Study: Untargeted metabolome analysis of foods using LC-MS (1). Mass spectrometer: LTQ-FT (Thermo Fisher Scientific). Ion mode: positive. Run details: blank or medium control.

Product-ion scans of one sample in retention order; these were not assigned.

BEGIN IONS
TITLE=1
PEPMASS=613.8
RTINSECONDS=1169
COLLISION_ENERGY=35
600.4 999
578.1 289
568.0 90
541.1 97
END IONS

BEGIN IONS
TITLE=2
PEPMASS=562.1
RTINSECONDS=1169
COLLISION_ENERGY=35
543.7 999
533.4 668
526.7 325
490.0 979
485.3 744
END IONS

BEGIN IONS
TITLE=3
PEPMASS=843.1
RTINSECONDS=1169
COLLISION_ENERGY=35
815.0 999
END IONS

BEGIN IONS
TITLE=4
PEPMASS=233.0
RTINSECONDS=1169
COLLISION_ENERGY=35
217.9 85
209.8 133
191.9 999
END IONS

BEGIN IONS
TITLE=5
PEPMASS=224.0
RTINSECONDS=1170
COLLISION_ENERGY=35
208.0 57
207.1 528
206.5 120
204.1 62
200.6 59
182.9 999
END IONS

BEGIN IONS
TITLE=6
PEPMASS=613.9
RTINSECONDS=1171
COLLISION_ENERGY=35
596.6 402
590.7 168
576.6 247
568.4 999
537.6 811
END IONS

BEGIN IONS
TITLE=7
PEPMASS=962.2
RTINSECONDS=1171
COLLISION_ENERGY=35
943.8 342
918.1 999
END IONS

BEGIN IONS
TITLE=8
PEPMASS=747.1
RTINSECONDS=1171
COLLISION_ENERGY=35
738.2 999
640.6 241
627.1 111
562.5 388
472.5 137
END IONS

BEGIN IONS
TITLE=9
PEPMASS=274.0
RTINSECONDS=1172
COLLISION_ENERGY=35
257.0 385
232.7 670
231.0 612
228.2 249
217.1 471
213.3 501
202.7 591
189.3 222
162.9 999
93.1 160
END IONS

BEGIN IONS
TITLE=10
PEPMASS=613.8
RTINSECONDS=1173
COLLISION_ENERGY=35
613.9 214
595.6 719
579.0 146
578.2 452
574.6 453
572.9 602
566.8 210
555.6 999
549.9 924
523.9 928
451.1 160
430.2 299
357.5 803
279.3 763
END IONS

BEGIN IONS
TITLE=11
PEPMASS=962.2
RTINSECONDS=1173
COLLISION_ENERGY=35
926.5 999
924.7 618
906.7 484
348.2 224
END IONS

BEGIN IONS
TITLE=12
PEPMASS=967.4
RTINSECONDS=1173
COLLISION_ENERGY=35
330.3 999
END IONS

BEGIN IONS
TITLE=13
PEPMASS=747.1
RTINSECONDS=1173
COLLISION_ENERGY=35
728.8 999
710.9 306
544.4 206
489.4 262
END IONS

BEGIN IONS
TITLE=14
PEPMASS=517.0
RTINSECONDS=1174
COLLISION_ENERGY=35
504.5 446
499.1 536
486.9 675
481.4 262
475.7 659
471.0 376
421.1 169
411.1 746
358.3 999
220.9 349
END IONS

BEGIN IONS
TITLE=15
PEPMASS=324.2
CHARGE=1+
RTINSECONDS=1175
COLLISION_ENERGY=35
268.2 999
END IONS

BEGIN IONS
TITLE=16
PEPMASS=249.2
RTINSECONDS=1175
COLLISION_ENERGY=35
231.1 75
172.9 999
115.0 114
END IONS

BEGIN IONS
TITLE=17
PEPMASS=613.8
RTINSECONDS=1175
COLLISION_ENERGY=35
613.5 924
604.9 793
596.5 182
595.7 999
586.9 417
572.4 345
526.6 84
455.1 207
419.9 83
355.2 191
277.2 261
END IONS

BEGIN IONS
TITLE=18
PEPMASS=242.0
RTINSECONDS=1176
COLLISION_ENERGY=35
218.6 47
213.3 58
209.8 166
206.4 43
200.9 999
164.0 72
END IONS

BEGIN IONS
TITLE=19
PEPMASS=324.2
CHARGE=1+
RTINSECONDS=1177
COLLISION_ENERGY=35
268.2 999
END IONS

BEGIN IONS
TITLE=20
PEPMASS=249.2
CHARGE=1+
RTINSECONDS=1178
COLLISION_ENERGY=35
231.1 129
220.9 73
203.0 42
174.7 70
173.1 999
172.5 263
159.0 60
116.9 114
114.8 339
100.7 50
END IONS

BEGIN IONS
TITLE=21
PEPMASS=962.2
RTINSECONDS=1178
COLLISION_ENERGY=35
921.2 999
END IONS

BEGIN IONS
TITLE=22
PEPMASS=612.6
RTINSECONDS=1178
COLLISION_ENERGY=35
612.8 397
598.1 431
595.1 386
594.3 409
570.8 612
567.1 304
553.9 999
516.3 189
396.3 205
382.6 373
END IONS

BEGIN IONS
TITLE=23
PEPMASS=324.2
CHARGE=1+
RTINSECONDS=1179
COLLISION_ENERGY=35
268.2 999
END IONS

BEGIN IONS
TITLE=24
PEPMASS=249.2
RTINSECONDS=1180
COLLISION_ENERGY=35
231.1 115
174.9 73
172.9 999
116.8 91
114.8 243
100.9 55
END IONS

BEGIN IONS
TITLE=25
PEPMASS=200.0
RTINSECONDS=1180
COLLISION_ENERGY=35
176.8 50
158.9 999
END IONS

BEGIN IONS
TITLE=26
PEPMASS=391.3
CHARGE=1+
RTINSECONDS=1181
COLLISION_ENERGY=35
375.0 193
350.9 218
318.3 41
280.1 756
278.9 825
269.0 58
261.8 601
260.6 140
259.7 44
258.1 73
237.5 87
176.3 64
168.0 157
166.9 225
150.0 879
149.0 999
139.2 67
END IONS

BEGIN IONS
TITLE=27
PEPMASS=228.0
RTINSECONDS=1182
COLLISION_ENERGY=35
227.9 53
209.9 121
191.9 101
186.9 999
END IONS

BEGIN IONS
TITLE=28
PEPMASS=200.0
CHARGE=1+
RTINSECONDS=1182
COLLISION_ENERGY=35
158.9 999
END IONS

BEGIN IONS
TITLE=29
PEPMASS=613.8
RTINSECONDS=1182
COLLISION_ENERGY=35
540.2 999
533.5 250
END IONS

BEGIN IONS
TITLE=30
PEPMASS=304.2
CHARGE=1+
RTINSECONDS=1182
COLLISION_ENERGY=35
304.6 80
286.7 999
281.0 130
277.0 45
264.0 101
262.9 648
END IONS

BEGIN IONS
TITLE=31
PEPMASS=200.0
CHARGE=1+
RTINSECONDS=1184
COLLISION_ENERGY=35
158.9 999
END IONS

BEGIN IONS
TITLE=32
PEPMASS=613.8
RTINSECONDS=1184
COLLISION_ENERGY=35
527.8 898
299.4 999
266.0 589
END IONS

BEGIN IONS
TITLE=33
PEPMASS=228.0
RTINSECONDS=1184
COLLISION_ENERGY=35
210.1 59
209.4 88
186.9 999
END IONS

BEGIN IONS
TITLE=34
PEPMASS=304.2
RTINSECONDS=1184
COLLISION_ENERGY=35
286.8 999
285.6 113
264.0 493
262.9 307
261.8 130
END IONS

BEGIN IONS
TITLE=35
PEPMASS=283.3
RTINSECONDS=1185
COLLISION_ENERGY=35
267.2 51
265.1 999
247.2 392
241.9 222
225.0 60
213.1 57
177.0 66
169.0 41
149.0 66
95.1 43
END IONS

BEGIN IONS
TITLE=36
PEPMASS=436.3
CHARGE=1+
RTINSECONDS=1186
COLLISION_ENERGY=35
391.0 999
390.3 100
383.6 40
END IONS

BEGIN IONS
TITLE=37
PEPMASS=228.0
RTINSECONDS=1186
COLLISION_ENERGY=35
209.9 48
186.9 999
END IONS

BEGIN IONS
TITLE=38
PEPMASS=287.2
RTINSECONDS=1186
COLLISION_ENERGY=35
278.5 94
269.2 999
266.8 82
259.4 123
251.5 138
246.1 253
245.3 224
227.9 43
227.0 122
225.8 53
225.1 474
223.0 130
217.3 139
211.2 57
204.1 91
199.2 334
186.9 222
173.3 46
160.6 61
159.1 115
151.2 56
124.8 81
END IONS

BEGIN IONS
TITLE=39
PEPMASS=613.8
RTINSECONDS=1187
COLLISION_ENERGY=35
602.1 537
373.6 999
END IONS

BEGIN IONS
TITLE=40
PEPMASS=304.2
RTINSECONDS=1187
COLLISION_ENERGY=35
291.5 55
286.9 999
286.0 69
280.8 79
263.9 282
262.9 336
258.7 146
199.2 50
198.2 57
106.8 43
END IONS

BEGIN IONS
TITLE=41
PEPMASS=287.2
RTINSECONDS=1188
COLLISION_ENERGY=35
271.7 116
269.9 375
269.2 999
268.3 219
267.2 47
264.4 195
251.4 102
249.4 56
247.0 75
246.1 113
245.4 449
242.9 192
241.0 75
230.1 288
227.0 139
224.9 539
223.1 221
211.1 56
209.8 70
199.0 417
188.9 252
183.1 111
175.3 43
163.0 52
147.1 79
125.0 99
122.8 63
110.9 220
END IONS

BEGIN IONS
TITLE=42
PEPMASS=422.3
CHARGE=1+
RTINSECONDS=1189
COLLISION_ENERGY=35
409.2 50
406.4 67
404.2 99
391.0 999
381.0 125
376.8 78
375.0 72
258.8 161
192.4 72
END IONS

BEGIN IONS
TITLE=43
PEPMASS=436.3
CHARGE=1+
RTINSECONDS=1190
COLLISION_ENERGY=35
391.2 999
390.6 155
379.1 62
END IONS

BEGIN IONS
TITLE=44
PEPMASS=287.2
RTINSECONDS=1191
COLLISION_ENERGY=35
269.3 465
268.0 257
260.9 999
243.0 716
225.0 527
198.9 370
99.6 527
END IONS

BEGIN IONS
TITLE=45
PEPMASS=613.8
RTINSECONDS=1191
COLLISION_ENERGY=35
595.8 351
582.0 999
545.9 290
535.0 137
516.6 289
511.0 116
487.1 789
END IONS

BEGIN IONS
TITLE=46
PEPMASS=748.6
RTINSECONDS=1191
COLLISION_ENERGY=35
730.4 485
719.5 336
705.0 188
703.6 386
694.1 338
672.7 999
659.0 245
END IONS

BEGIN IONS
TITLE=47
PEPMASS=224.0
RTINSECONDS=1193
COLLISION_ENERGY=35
208.1 107
207.0 706
204.1 87
203.0 144
183.0 999
182.0 82
178.1 58
159.0 42
149.8 44
138.8 43
127.2 42
END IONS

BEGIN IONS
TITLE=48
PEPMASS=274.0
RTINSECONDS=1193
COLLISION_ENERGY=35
274.0 496
264.2 734
256.4 191
251.4 282
250.5 999
231.9 284
END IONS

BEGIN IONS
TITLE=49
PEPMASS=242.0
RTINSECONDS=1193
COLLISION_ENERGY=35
232.3 88
210.1 143
206.2 61
200.9 999
199.4 71
158.1 52
79.0 43
END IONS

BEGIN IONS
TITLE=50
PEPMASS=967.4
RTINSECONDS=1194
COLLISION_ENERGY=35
944.5 278
930.9 852
572.2 999
END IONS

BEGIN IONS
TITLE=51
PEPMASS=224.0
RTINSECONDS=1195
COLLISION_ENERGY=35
208.1 106
207.0 567
206.2 56
204.0 55
200.9 105
182.9 999
178.2 63
END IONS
